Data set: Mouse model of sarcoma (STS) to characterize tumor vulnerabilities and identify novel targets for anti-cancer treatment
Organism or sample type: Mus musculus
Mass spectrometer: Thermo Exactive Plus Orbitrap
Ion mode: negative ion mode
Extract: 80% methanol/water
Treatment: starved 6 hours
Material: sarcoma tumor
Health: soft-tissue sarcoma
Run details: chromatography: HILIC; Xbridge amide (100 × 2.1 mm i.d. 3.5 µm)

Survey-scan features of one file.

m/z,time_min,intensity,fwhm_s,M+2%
359.015,7.62,3.7e4,17,-
295.094,7.62,3.6e4,5,-
205.083,7.64,3.6e5,6,-
303.012,7.64,2.1e5,5,-
111.020,7.64,1.8e5,5,-
494.047,7.64,1.5e5,5,-
427.006,7.64,1.2e5,9,-
563.070,7.64,1.2e5,5,-
337.056,7.64,1.0e5,7,-
282.039,7.64,6.6e4,5,-
474.059,7.64,5.8e4,8,-
116.035,7.64,2.6e4,11,-
431.092,7.66,3.9e5,5,-
146.054,7.66,3.8e5,6,-
129.019,7.66,2.9e5,6,-
670.093,7.66,2.3e5,5,-
327.130,7.66,2.3e5,5,-
145.987,7.66,2.1e5,5,-
245.114,7.66,1.8e5,9,-
316.044,7.66,1.7e5,7,-
146.065,7.66,1.6e5,5,-
146.035,7.66,1.5e5,5,-
352.045,7.66,1.3e5,6,-
429.076,7.66,1.2e5,3,-
129.032,7.66,1.1e5,5,-
553.047,7.68,3.2e5,6,-
280.023,7.68,2.8e5,6,-
566.125,7.68,2.7e5,6,-
282.558,7.68,2.6e5,5,-
401.025,7.68,2.3e5,6,-
254.078,7.68,2.2e5,7,-
146.103,7.68,1.8e5,6,-
146.036,7.68,1.5e5,6,-
160.007,7.68,1.2e5,5,-
233.155,7.68,1.0e5,24,-
210.089,7.68,9.5e4,8,-
166.975,7.70,3.8e5,6,-
613.142,7.70,3.5e5,6,-
384.994,7.70,3.3e5,5,-
324.974,7.70,3.1e5,5,-
